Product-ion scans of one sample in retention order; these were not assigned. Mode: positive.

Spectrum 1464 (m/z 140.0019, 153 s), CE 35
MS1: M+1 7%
m/z: 69.034; 69.923; 92.868; 97.908; 112.039
INTENSITY: 100; 89; 84; 80; 96

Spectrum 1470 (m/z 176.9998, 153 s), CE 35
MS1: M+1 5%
m/z: 60.873; 77.008; 89.800; 118.815; 136.062
INTENSITY: 48; 64; 46; 43; 100

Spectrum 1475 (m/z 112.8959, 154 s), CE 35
m/z: 54.045; 56.419; 82.432; 99.365; 112.896
INTENSITY: 53; 42; 45; 46; 100

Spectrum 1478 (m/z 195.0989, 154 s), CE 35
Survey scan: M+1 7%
m/z: 59.061
INTENSITY: 100

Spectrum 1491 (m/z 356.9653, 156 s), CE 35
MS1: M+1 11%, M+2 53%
m/z: 112.896
INTENSITY: 100

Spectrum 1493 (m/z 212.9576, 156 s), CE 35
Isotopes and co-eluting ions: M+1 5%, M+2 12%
m/z: 59.188; 66.955; 75.726; 82.710; 84.149; 90.336; 108.656; 112.656; 208.274
INTENSITY: 75; 71; 71; 85; 71; 75; 85; 100; 90

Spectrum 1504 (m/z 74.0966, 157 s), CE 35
m/z: 52.589; 53.177; 53.549; 54.386; 63.222; 74.097
INTENSITY: 4; 4; 4; 3; 4; 100

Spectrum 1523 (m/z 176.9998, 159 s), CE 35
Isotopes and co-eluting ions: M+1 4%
m/z: 51.081; 74.934; 136.062; 152.852
INTENSITY: 83; 85; 97; 100

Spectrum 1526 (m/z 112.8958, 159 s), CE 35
m/z: 64.883; 77.074; 112.896
INTENSITY: 34; 33; 100

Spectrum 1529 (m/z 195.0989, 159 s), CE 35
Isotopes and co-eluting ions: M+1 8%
m/z: 59.061
INTENSITY: 100

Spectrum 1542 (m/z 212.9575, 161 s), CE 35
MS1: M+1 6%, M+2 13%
m/z: 54.914; 70.039; 81.924; 176.005
INTENSITY: 90; 97; 96; 100

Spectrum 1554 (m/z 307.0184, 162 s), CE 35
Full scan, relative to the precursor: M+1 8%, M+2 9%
m/z: 61.018; 88.076; 91.055; 92.058; 93.875; 112.896; 149.024; 156.162; 200.082; 214.244; 304.700; 307.020
INTENSITY: 9; 9; 21; 13; 10; 20; 14; 8; 9; 11; 9; 100

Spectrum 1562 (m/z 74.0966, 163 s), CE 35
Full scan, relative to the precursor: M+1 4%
m/z: 55.389; 60.523; 61.229; 74.097
INTENSITY: 3; 4; 4; 100

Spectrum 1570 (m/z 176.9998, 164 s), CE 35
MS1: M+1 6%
m/z: 53.733; 58.474; 61.328; 63.525; 75.655; 79.774; 94.298; 102.062; 108.525; 169.156; 173.535
INTENSITY: 32; 40; 31; 37; 38; 33; 48; 37; 40; 44; 100

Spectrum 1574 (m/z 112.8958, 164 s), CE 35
m/z: 50.311; 51.131; 57.725; 60.206; 75.393; 86.086; 112.896
INTENSITY: 31; 29; 33; 36; 40; 32; 100

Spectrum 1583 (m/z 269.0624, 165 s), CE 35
m/z: 87.027; 115.022; 136.062; 137.059; 137.066; 160.043
INTENSITY: 5; 16; 100; 12; 36; 7

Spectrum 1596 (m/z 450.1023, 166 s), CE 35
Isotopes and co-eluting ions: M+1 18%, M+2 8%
m/z: 56.079; 112.896; 138.014; 175.002; 283.340; 314.065; 394.327
INTENSITY: 3; 6; 3; 33; 3; 100; 3

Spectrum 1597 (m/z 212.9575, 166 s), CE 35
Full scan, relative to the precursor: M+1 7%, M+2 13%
m/z: 53.765; 60.852; 63.683; 75.220; 79.035; 81.059; 91.565; 91.568; 92.057; 125.202
INTENSITY: 86; 83; 92; 96; 89; 93; 95; 100; 88; 87

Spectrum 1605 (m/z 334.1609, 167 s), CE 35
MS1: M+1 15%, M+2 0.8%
m/z: 59.061; 112.896
INTENSITY: 100; 4

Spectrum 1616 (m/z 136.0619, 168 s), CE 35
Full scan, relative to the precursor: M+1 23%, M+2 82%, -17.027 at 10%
m/z: 63.068; 72.050; 119.035; 131.943; 136.062
INTENSITY: 11; 8; 18; 9; 100

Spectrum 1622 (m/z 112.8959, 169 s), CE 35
m/z: 56.076; 63.991; 112.896
INTENSITY: 33; 34; 100

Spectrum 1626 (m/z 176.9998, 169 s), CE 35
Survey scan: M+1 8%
m/z: 50.548; 75.201; 78.579; 113.096; 169.761; 173.535
INTENSITY: 25; 22; 24; 24; 26; 100

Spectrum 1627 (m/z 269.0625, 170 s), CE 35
m/z: 85.011; 87.027; 115.022; 136.062; 137.059; 137.065; 160.043
INTENSITY: 4; 6; 20; 100; 13; 39; 8

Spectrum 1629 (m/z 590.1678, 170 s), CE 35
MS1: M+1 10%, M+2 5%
m/z: 314.065; 315.068
INTENSITY: 100; 61

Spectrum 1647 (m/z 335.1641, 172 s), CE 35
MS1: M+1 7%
m/z: 59.061; 60.058; 60.064; 112.896
INTENSITY: 100; 5; 18; 3

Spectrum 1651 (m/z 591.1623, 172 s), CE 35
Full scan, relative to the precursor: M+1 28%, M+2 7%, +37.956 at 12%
m/z: 314.065; 315.068; 316.063
INTENSITY: 39; 32; 100

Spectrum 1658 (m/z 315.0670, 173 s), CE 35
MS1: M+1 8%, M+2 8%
m/z: 116.060; 144.964; 315.068
INTENSITY: 4; 4; 100

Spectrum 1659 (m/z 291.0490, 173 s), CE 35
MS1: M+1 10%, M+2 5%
m/z: 57.034; 122.097; 175.002; 179.018; 291.049
INTENSITY: 7; 6; 100; 4; 20

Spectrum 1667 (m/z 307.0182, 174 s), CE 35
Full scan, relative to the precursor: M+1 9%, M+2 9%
m/z: 112.896; 124.038; 138.055; 149.024; 307.020
INTENSITY: 25; 22; 33; 33; 100

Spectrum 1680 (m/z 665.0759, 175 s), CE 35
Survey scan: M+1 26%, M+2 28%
m/z: 52.980; 87.918; 112.896; 125.039; 153.974; 223.752; 352.020; 477.368; 490.674; 496.272
INTENSITY: 17; 17; 27; 18; 17; 17; 100; 21; 18; 26

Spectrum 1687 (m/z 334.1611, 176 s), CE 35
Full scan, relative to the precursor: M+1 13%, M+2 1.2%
m/z: 59.061; 112.896
INTENSITY: 100; 8

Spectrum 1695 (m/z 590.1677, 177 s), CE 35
m/z: 67.915; 105.065; 112.896; 296.047; 434.803
INTENSITY: 67; 66; 100; 79; 75

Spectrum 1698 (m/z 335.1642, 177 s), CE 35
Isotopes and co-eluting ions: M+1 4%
m/z: 59.061; 60.064; 112.896; 165.077; 222.080; 252.085; 255.951; 293.096
INTENSITY: 100; 18; 98; 10; 9; 11; 10; 12

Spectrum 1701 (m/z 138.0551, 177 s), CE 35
m/z: 56.013; 83.087; 96.045
INTENSITY: 100; 48; 68

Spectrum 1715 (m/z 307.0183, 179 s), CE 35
m/z: 114.893; 149.024; 150.096; 217.097; 230.923
INTENSITY: 100; 98; 45; 45; 67

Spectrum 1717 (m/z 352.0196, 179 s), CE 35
m/z: 158.956; 171.992; 220.955; 290.357
INTENSITY: 88; 90; 88; 100

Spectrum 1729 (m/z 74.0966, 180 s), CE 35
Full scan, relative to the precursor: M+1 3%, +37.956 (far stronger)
m/z: 60.198; 74.097
INTENSITY: 4; 100

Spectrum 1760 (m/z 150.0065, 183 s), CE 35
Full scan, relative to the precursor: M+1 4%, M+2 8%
m/z: 51.683; 66.415; 68.567; 79.360; 84.109; 84.308; 100.520; 114.484; 121.769; 135.496
INTENSITY: 100; 84; 81; 82; 90; 91; 88; 85; 100; 90

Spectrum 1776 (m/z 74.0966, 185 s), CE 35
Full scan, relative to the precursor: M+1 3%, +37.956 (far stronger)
m/z: 62.688; 74.097
INTENSITY: 3; 100

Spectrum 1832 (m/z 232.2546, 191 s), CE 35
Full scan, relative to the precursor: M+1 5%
m/z: 57.070; 58.074; 62.060; 71.086; 74.979; 101.913; 119.988; 175.014; 205.132; 214.245; 232.255
INTENSITY: 14; 8; 5; 6; 4; 4; 4; 4; 4; 7; 100

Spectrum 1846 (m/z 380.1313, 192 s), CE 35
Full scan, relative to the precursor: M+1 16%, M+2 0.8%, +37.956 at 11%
m/z: 112.051; 112.896; 137.046
INTENSITY: 47; 8; 100

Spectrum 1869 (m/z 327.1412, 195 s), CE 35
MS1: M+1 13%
m/z: 59.061; 137.046
INTENSITY: 100; 5

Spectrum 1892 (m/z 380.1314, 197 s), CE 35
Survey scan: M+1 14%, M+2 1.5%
m/z: 112.051; 112.896; 137.046
INTENSITY: 47; 4; 100

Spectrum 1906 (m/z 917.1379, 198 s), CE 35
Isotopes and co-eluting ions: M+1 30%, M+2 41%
m/z: 112.896; 307.045; 345.001; 380.978
INTENSITY: 100; 14; 92; 22

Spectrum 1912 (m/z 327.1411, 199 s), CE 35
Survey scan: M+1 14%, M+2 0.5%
m/z: 59.061; 137.046
INTENSITY: 100; 5

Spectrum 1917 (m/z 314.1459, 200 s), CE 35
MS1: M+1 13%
m/z: 137.046
INTENSITY: 100

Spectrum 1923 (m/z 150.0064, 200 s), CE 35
m/z: 51.142; 51.501; 52.543; 55.260; 57.778; 69.325; 72.114; 78.215; 84.285; 147.601
INTENSITY: 100; 86; 95; 91; 93; 99; 98; 99; 92; 100

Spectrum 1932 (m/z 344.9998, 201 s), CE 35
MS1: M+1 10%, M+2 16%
m/z: 87.947; 121.014; 171.139; 197.196; 212.959; 220.182; 270.969; 290.035; 345.001
INTENSITY: 11; 10; 14; 12; 22; 11; 13; 12; 100

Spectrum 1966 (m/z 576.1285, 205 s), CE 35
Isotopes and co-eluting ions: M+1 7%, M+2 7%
m/z: 175.002; 307.045; 308.049
INTENSITY: 13; 100; 57

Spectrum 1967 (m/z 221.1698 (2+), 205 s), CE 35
m/z: 53.184; 58.066; 62.060; 67.055; 74.728; 81.070; 84.081; 92.868; 95.086; 102.092; 106.132; 123.117; 128.107; 140.144; 154.549; 221.171; 258.171; 259.174; 302.197; 334.886; 354.889; 380.282
INTENSITY: 4; 81; 15; 4; 5; 46; 18; 5; 6; 100; 5; 63; 7; 7; 5; 63; 58; 11; 14; 5; 5; 13

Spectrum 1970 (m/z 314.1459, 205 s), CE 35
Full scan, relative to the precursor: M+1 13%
m/z: 137.046
INTENSITY: 100

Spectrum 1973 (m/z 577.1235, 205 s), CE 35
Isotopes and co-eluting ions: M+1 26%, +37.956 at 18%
m/z: 175.002; 177.000; 307.045; 308.049; 309.043
INTENSITY: 4; 8; 31; 27; 100

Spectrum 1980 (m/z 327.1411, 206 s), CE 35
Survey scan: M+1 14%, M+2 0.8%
m/z: 59.061; 137.046
INTENSITY: 100; 4

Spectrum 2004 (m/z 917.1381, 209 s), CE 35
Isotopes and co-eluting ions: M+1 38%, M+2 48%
m/z: 112.896; 307.045; 345.001; 380.978; 613.087
INTENSITY: 100; 14; 84; 24; 3

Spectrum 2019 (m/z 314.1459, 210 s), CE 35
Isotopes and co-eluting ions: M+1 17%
m/z: 137.046
INTENSITY: 100

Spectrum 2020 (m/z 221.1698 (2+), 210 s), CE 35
m/z: 51.927; 58.065; 60.244; 81.070; 83.952; 87.045; 98.976; 102.092; 123.117; 152.811; 173.536; 181.068; 184.203; 221.171; 258.171; 302.196; 346.916
INTENSITY: 17; 62; 14; 50; 15; 21; 22; 100; 54; 14; 64; 16; 14; 57; 37; 24; 19

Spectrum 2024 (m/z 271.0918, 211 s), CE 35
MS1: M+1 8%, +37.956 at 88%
m/z: 137.046; 138.043; 138.050; 139.051
INTENSITY: 100; 9; 39; 17

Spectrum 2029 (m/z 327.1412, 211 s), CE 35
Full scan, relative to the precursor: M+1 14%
m/z: 59.061; 137.046
INTENSITY: 100; 4

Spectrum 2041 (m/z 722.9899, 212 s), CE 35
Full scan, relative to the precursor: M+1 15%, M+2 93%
m/z: 112.896; 175.003; 205.247; 278.846; 307.045; 334.966; 345.001; 418.933; 702.119
INTENSITY: 6; 6; 4; 4; 100; 4; 29; 21; 5

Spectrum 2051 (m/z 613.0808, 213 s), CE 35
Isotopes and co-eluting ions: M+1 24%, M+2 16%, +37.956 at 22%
m/z: 212.959; 345.001
INTENSITY: 9; 100

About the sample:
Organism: Vibrio cholerae
MS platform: Thermo Fusion Orbitrap
Study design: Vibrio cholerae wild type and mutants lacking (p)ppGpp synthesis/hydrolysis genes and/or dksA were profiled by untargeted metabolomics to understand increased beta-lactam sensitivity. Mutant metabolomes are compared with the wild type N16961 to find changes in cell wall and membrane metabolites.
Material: bacterial cells
Strain: N16961 background
Method: hilic pos
Sample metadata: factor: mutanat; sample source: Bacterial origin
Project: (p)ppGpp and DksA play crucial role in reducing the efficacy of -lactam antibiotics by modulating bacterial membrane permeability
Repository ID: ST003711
